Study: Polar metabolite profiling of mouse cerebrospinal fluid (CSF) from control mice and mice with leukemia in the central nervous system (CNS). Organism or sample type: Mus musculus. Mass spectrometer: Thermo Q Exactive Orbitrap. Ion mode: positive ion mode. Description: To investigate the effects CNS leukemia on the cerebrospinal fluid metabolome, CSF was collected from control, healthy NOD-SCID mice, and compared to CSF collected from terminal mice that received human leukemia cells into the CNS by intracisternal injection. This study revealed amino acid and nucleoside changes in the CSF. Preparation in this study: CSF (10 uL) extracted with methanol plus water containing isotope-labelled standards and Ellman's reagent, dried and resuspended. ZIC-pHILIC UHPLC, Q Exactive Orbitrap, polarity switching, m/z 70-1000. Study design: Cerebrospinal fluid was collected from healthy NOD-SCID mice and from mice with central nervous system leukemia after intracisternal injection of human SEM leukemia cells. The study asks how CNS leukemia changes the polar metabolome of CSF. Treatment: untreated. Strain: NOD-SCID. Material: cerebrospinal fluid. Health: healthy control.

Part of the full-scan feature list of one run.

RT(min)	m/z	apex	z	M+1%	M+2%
2.30	235.099	1.7e7	1	15	27
2.35	137.071	1.8e7	1	8	-
2.38	221.110	6.2e8	1	13	5
2.38	295.120	5.6e7	1	14	30
2.38	195.122	1.3e7	1	10	-
2.38	209.072	4.1e6	-	-	-
2.38	222.109	3.6e6	-	-	-
2.41	121.076	2.2e7	-	-	-
2.41	237.105	1.6e7	-	-	-
2.41	205.041	4.9e6	1	17	35
2.41	221.122	4.1e6	-	-	-
2.41	223.051	4.0e6	-	-	-
2.41	221.099	3.7e6	-	-	-
2.41	221.101	3.1e6	-	-	-
2.43	240.078	3.0e8	1	13	32
2.43	195.057	1.7e7	-	-	-
2.43	177.046	5.5e6	1	14	40
2.43	197.054	5.5e6	1	11	-
2.43	151.031	4.1e6	-	-	-
2.46	325.130	6.6e6	1	20	34
2.46	114.091	5.0e6	-	-	-
2.46	221.092	3.8e6	-	-	-
2.49	167.081	3.2e8	1	9	-
2.49	239.066	5.2e7	-	-	-
2.49	149.071	3.5e7	1	9	-
2.49	190.097	9.8e6	1	8	-
2.49	195.076	3.8e6	1	9	-
2.54	212.095	8.2e6	-	-	-
2.54	341.140	5.0e6	1	17	8
2.57	251.094	5.0e6	-	-	-
2.59	125.071	1.0e7	1	7	-
2.62	138.091	3.4e6	1	14	-
2.65	122.081	1.6e7	-	-	-
2.67	281.104	6.0e6	1	17	31
2.70	151.096	7.5e6	1	7	11
2.73	251.102	1.0e7	1	14	-
2.73	95.060	7.9e6	1	6	-
2.75	311.115	1.0e7	-	-	-
2.81	197.092	1.2e7	1	10	-
2.81	187.060	4.2e6	1	9	-
2.81	313.112	3.1e6	1	16	-
2.83	169.097	7.4e6	1	9	-
2.83	171.076	3.3e6	1	9	-
2.86	111.055	7.1e6	1	7	-
2.89	202.180	2.2e7	1	12	-
2.89	158.117	3.6e6	-	-	-
2.91	157.060	3.9e6	-	-	-
2.97	128.051	3.1e6	-	-	-
2.99	155.081	1.7e8	1	8	-
2.99	166.097	3.0e7	1	8	-
2.99	74.096	2.3e7	1	5	-
2.99	102.055	2.2e7	1	4	-
2.99	83.060	2.1e7	1	4	-
2.99	124.058	1.6e7	1	2	2
2.99	156.065	1.4e7	-	-	-
2.99	137.071	1.4e7	1	8	-
2.99	118.086	4.0e6	1	7	-
2.99	196.060	3.5e6	1	12	20
2.99	267.097	2.7e6	1	14	-
3.02	212.055	1.1e7	-	-	-
3.02	239.175	2.7e6	-	-	-
3.05	123.055	2.4e8	1	6	-
3.07	134.081	4.2e6	1	9	-
3.07	154.050	4.2e6	1	9	-
3.10	136.039	2.8e6	-	-	-
3.13	153.066	2.3e7	1	7	-
3.13	97.076	5.5e6	1	5	-
3.15	417.020	2.5e7	1	20	8
3.15	168.065	7.7e6	1	8	-
3.15	167.092	6.3e6	1	6	-
3.15	199.107	5.1e6	1	10	-
3.15	201.087	4.9e6	1	9	-
3.15	171.113	3.8e6	1	10	-
3.15	136.087	3.8e6	1	9	-
3.15	200.055	3.6e6	1	13	-
3.15	227.102	2.8e6	1	11	-
3.18	141.066	1.3e7	1	7	-
3.18	232.081	7.6e6	1	10	4
3.20	144.982	7.2e6	1	6	41
3.20	128.070	4.4e6	1	7	-
3.23	313.102	1.5e7	1	13	2
3.26	113.071	2.2e7	-	-	-
3.28	74.096	1.9e7	-	-	-
3.31	122.081	1.4e7	-	-	-
3.31	130.086	6.9e6	1	6	-
3.31	148.097	6.2e6	1	6	-
3.31	187.071	5.8e6	1	8	7
3.31	172.060	3.7e6	1	10	-
3.34	126.055	4.3e6	1	8	-
3.36	140.082	3.6e6	1	9	-
3.44	354.156	5.4e6	1	11	-
3.44	326.124	3.2e6	1	15	-
3.47	343.130	3.0e7	1	13	2
3.47	142.050	7.6e6	1	7	-
3.47	342.133	7.1e6	-	-	-
3.47	217.070	3.7e6	1	9	-
3.47	121.076	3.3e6	-	-	-
3.47	170.081	2.9e6	1	10	-
3.50	127.086	1.1e8	1	6	-
3.50	109.076	4.0e6	1	11	-
3.52	95.060	6.9e6	-	-	-
3.55	113.068	3.7e6	-	-	-
3.58	185.092	3.1e8	1	9	-
3.58	474.008	3.8e6	1	19	-
3.60	198.076	6.4e6	1	13	-
3.60	101.071	5.3e6	1	5	-
3.60	113.067	3.6e6	-	-	-
3.60	221.092	3.0e6	-	-	-
3.63	113.071	4.3e8	1	6	-
3.63	114.068	3.1e6	-	-	-
3.66	95.060	1.5e7	1	5	-
3.66	450.932	7.8e6	-	-	-
3.73	118.122	9.4e6	1	8	-
3.79	122.081	1.3e7	-	-	-
3.79	269.046	3.4e6	1	14	-
3.81	168.065	6.1e6	1	8	-
3.81	131.034	4.8e6	1	5	-
3.84	171.076	8.8e6	-	-	-
3.95	150.112	3.3e6	1	9	-
4.00	257.076	1.2e8	1	11	-
4.00	445.977	7.5e7	1	16	12
4.00	343.113	2.0e7	1	16	2
4.00	157.097	1.0e7	1	8	-
4.00	150.076	6.1e6	1	5	-
4.00	213.087	6.0e6	1	14	-
4.00	477.949	3.5e6	-	-	-
4.02	104.070	2.7e6	1	5	-
4.08	172.060	1.0e8	1	8	1
4.08	154.050	4.5e6	-	-	-
4.10	176.091	5.5e6	1	8	-
4.10	200.091	2.8e6	1	11	-
4.18	143.081	1.2e8	-	-	-
4.18	83.060	5.0e6	-	-	-
4.21	180.086	1.9e7	1	6	-
4.21	270.096	2.8e6	1	14	-
4.24	215.102	1.5e7	1	10	-
4.24	174.076	1.3e7	1	7	-
4.29	130.050	2.0e7	1	5	-
4.29	139.050	7.1e6	1	6	-
4.37	162.076	1.6e7	1	7	-
4.37	122.081	9.3e6	-	-	-
4.37	120.065	8.7e6	1	4	-
4.39	127.039	3.2e6	1	8	-
4.45	143.081	2.0e8	1	7	-
4.47	156.065	8.3e6	-	-	-
4.47	202.071	4.6e6	1	10	-
4.53	220.117	5.3e6	-	-	-
4.53	130.050	4.0e6	-	-	-
4.53	287.123	3.9e6	1	12	-
4.53	251.102	3.4e6	-	-	-
4.55	186.076	9.4e6	1	7	-
4.55	269.112	4.4e6	-	-	-
4.55	286.091	3.0e6	1	12	-
4.58	114.066	4.9e7	1	5	-
4.58	117.085	1.4e7	1	4	1
4.66	125.071	2.5e7	-	-	-
4.66	129.066	5.7e6	1	6	-
4.66	141.066	3.2e6	1	5	-
4.66	120.081	3.1e6	-	-	-
4.71	130.159	1.1e7	1	8	-
4.74	245.112	3.9e6	1	11	-
4.76	192.086	1.9e7	1	8	1
4.79	83.060	4.5e6	-	-	-
4.82	201.087	1.4e7	1	9	-
4.82	158.117	9.4e6	1	9	-
4.82	289.055	3.8e6	1	13	-
4.87	120.065	8.2e6	-	-	-
4.87	222.097	6.3e6	-	-	-
4.95	166.086	3.7e7	1	10	-
4.97	102.055	4.2e6	-	-	-
5.00	176.113	4.4e7	-	-	-
5.00	120.081	2.4e7	1	9	-
5.00	129.104	2.2e7	-	-	-
5.00	175.110	3.4e6	-	-	-
5.08	120.065	6.5e6	-	-	-
5.11	222.097	3.9e6	1	9	-
5.13	195.076	2.7e6	1	13	-
5.21	202.071	7.0e6	1	10	1
5.34	173.092	1.2e8	1	8	-
5.34	809.976	2.1e7	1	36	23
5.37	83.060	4.0e6	-	-	-
5.42	155.081	1.2e7	-	-	-
5.42	111.055	8.5e6	1	6	-
5.42	144.102	5.4e6	1	7	-
5.42	129.066	4.8e6	1	5	-
5.42	144.065	2.9e6	-	-	-
5.48	102.066	4.2e6	1	5	-
5.50	132.102	1.2e7	-	-	-
5.58	238.099	7.5e6	-	-	-
5.64	83.060	3.8e6	-	-	-
5.66	414.005	1.0e8	1	16	8
5.72	590.052	3.7e6	1	28	10
5.72	276.071	2.8e6	1	12	-
5.74	192.086	8.6e7	1	8	1
5.74	215.066	1.1e7	1	8	2
5.74	141.066	5.5e6	1	5	-
5.74	415.097	4.8e6	1	16	4
5.74	287.087	3.8e6	1	12	-
5.77	148.060	9.7e6	1	6	-
5.77	144.982	5.7e6	-	-	-
